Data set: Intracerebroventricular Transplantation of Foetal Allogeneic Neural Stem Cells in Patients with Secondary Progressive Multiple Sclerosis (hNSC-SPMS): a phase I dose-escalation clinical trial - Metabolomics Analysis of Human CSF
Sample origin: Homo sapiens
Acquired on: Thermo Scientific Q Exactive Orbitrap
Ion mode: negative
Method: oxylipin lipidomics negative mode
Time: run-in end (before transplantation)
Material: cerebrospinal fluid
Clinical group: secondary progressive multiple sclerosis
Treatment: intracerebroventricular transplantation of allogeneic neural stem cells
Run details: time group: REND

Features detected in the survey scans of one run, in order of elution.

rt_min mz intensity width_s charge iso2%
0.69 614.6457 3.0e5 5 - -
0.69 707.4849 3.0e5 4 - -
0.69 434.8545 2.9e5 6 - -
0.69 683.5197 2.8e5 3 - -
0.69 632.5283 2.7e5 4 - -
0.69 672.6039 2.6e5 5 - -
0.69 254.8379 2.5e5 5 - -
0.69 492.8132 2.5e5 5 - -
0.69 144.9536 2.4e5 5 - -
0.69 763.4461 2.3e5 4 - -
0.69 622.5655 2.3e5 4 - -
0.69 706.4841 2.3e5 4 - -
0.69 108.9005 2.2e5 3 - -
0.69 306.7623 2.2e5 4 - -
0.69 732.5582 2.1e5 7 - -
0.69 404.6862 2.1e5 3 - -
0.69 651.5467 2.0e5 4 - -
0.69 582.5993 1.5e5 3 - -
0.69 640.5153 1.4e5 3 - -
0.69 156.8943 1.2e5 7 - -
0.69 726.6455 1.1e5 5 - -
0.70 294.8035 3.1e5 6 - -
0.70 185.9930 3.0e5 4 - -
0.70 246.8061 2.8e5 4 - -
0.70 696.4761 2.7e5 3 - -
0.70 582.5563 2.6e5 4 - -
0.70 256.8351 2.6e5 5 - -
0.70 248.9781 2.3e5 4 - -
0.70 612.6486 2.3e5 5 - -
0.70 587.5731 2.0e5 4 - -
0.70 675.5098 1.9e5 4 - -
0.70 705.4880 1.8e5 4 - -
0.70 224.9792 1.7e5 3 - -
0.70 247.0305 1.6e5 3 - -
0.70 244.8091 1.6e5 3 - -
0.70 767.4382 3.2e5 4 - -
0.70 616.6424 3.2e5 5 - -
0.70 793.4247 3.1e5 4 - -
0.70 708.4812 2.9e5 3 - -
0.70 628.5363 2.8e5 5 - -
0.70 194.9723 2.7e5 4 - -
0.70 111.0073 2.5e5 9 - -
0.70 248.8033 2.3e5 4 - -
0.70 275.0538 2.3e5 8 - -
0.70 186.9405 2.3e5 3 - -
0.70 436.7757 2.2e5 4 - -
0.70 514.6132 2.2e5 4 - -
0.70 566.7161 2.1e5 6 - -
0.70 466.6818 1.8e5 5 - -
0.70 739.4574 1.8e5 3 - -
0.70 187.0370 1.8e5 6 - -
0.70 316.7909 1.7e5 4 - -
0.71 194.9847 3.2e5 6 - -
0.71 506.7601 2.8e5 6 - -
0.71 279.0388 2.6e5 8 - -
0.71 237.0017 2.5e5 4 - -
0.71 674.5997 2.1e5 5 - -
0.71 326.8496 2.0e5 4 - -
0.71 623.5416 1.9e5 2 - -
0.71 272.9913 1.9e5 7 - -
0.71 219.0448 1.8e5 7 - -
0.71 162.9946 1.7e5 4 - -
0.71 144.9661 1.7e5 4 - -
0.71 367.1052 1.6e5 2 - -
0.71 504.7636 1.5e5 4 - -
0.71 742.4512 1.5e5 5 - -
0.71 597.5575 1.5e5 2 - -
0.71 450.7991 1.4e5 5 - -
0.71 142.9974 3.0e5 4 - -
0.71 243.0619 2.9e5 8 - -
0.71 388.8461 2.4e5 6 - -
0.71 228.9929 2.3e5 2 - -
0.71 508.7572 2.2e5 6 - -
0.71 126.9038 2.1e5 3 - -
0.71 266.8941 1.8e5 5 - -
0.71 247.0435 1.7e5 3 - -
0.71 328.9190 1.7e5 4 - -
0.71 730.5625 1.6e5 3 - -
0.71 334.8822 1.6e5 3 - -
0.71 274.9261 1.5e5 3 - -
0.71 534.7152 1.3e5 3 - -
0.71 176.0086 1.1e5 4 - -
0.72 650.6327 1.8e5 2 - -
0.72 115.0387 1.6e5 7 - -
0.72 257.0752 1.3e5 2 - -
0.72 134.0347 1.3e5 3 - -
0.72 241.0117 1.2e5 6 - -
0.72 197.0215 2.9e5 7 - -
0.72 600.7065 2.1e5 2 - -
0.72 540.7506 2.1e5 3 - -
0.72 482.7922 2.0e5 2 - -
0.72 154.0611 1.9e5 15 - -
0.72 149.0443 1.9e5 7 - -
0.72 658.6658 1.8e5 1 - -
0.72 708.5915 1.7e5 2 - -
0.72 416.8016 1.7e5 2 - -
0.72 542.7485 1.6e5 2 - -
0.72 340.9163 1.4e5 2 - -
0.72 151.0599 1.4e5 3 - -
0.72 132.0554 1.3e5 3 - -
0.72 476.7568 1.3e5 2 - -
0.72 292.8179 9.6e4 7 - -
0.73 130.0398 2.9e5 4 - -
0.73 120.0554 2.6e5 4 - -
0.73 238.9312 2.4e5 2 - -
0.73 598.7094 2.0e5 2 - -
0.73 480.7949 1.6e5 2 - -
0.73 115.9193 1.5e5 4 - -
0.73 151.0250 1.4e5 6 - -
0.73 656.6680 1.4e5 2 - -
0.73 364.8776 1.3e5 2 - -
0.73 306.9190 1.2e5 1 - -
0.73 608.7333 1.1e5 2 - -
0.73 422.8362 1.0e5 1 - -
0.73 596.7123 9.8e4 1 - -
0.73 232.8964 8.3e4 2 - -
0.74 150.0661 2.1e5 5 - -
0.74 213.0486 1.2e5 1 - -
0.74 236.8560 1.1e5 8 - -
0.74 176.8998 1.1e5 3 - -
0.74 352.7734 8.0e4 6 - -
0.74 136.0504 1.3e5 2 - -
0.74 703.5758 8.4e4 2 - -
0.74 125.0343 7.1e4 5 - -
0.75 207.0503 1.6e5 6 - -
0.75 789.4673 1.3e5 3 - -
0.75 561.5894 1.0e5 3 - -
0.75 123.0551 9.8e4 6 - -
0.75 791.4644 9.2e4 4 - -
0.75 503.6311 8.7e4 2 - -
0.75 752.4377 8.3e4 4 - -
0.75 121.0394 7.3e4 4 - -
0.76 787.4696 8.6e4 3 - -
0.76 793.4617 6.2e4 2 - -
0.76 624.7371 6.0e4 2 - -
0.77 170.8322 1.9e5 4 - -
0.77 168.8352 1.2e5 3 - -
0.77 200.0405 3.9e4 2 - -
0.78 253.8427 2.9e5 2 - -
0.78 255.8220 2.7e5 5 - -
0.78 257.8189 2.4e5 5 - -
0.78 341.8944 2.0e5 2 - -
0.78 339.8974 1.8e5 2 - -
0.78 217.8655 1.4e5 2 - -
0.78 135.8935 1.3e5 3 - -
0.78 219.8449 1.3e5 6 - -
0.78 221.8420 9.2e4 6 - -
0.78 259.8161 9.2e4 3 - -
0.78 257.8367 8.7e4 4 - -
0.78 267.9443 7.9e4 3 - -
0.78 566.7784 6.0e4 2 - -
0.78 343.8915 5.6e4 2 - -
0.78 255.8397 2.8e5 2 - -
0.78 166.8343 1.6e5 4 - -
0.78 232.9880 1.1e5 5 - -
0.78 219.8625 9.1e4 1 - -
0.78 215.3611 7.6e4 2 - -
0.78 612.5324 6.1e4 4 - -
0.78 212.0201 5.7e4 5 - -
0.78 480.6380 5.1e4 4 - -
0.78 614.5294 4.9e4 3 - -
0.78 538.5964 4.8e4 4 - -
0.78 540.5934 4.8e4 2 - -
0.78 440.6546 4.7e4 3 - -
0.78 310.9027 4.2e4 4 - -
0.78 502.0876 3.8e4 4 - -
0.78 425.0709 3.6e4 3 - -
0.79 262.7839 2.9e5 4 - -
0.79 198.0967 2.5e5 2 - -
0.79 196.0953 2.0e5 2 - -
0.79 264.7809 2.0e5 4 - -
0.79 306.7622 1.1e5 5 - -
0.79 180.8586 9.0e4 5 - -
0.79 554.5734 8.3e4 3 - -
0.79 114.9327 8.0e4 5 - -
0.79 496.6150 7.4e4 3 - -
0.79 438.6562 7.4e4 3 - -
0.79 259.0224 6.9e4 5 - -
0.79 308.7593 6.8e4 4 - -
0.79 159.8441 6.4e4 3 - -
0.79 368.8613 6.3e4 4 - -
0.79 132.8989 6.2e4 3 - -
0.79 274.1044 6.2e4 6 - -
0.79 318.7454 5.6e4 4 - -
0.79 378.7008 5.5e4 4 - -
0.79 250.9469 4.7e4 3 - -
0.79 524.7766 4.7e4 3 - -
0.79 552.5763 4.5e4 3 - -
0.79 146.0447 4.3e4 4 - -
0.79 182.8608 4.3e4 4 - -
0.79 340.7117 4.3e4 4 - -
0.79 252.9512 4.1e4 4 - -
0.79 188.8470 4.0e4 3 - -
0.79 616.5267 3.9e4 2 - -
0.79 672.4881 3.8e4 2 - -
0.79 670.4916 3.6e4 2 - -
0.79 308.0987 2.1e5 6 - -
0.79 250.9542 1.8e5 4 - -
0.79 148.8627 1.7e5 5 - -
0.79 260.7868 1.7e5 4 - -
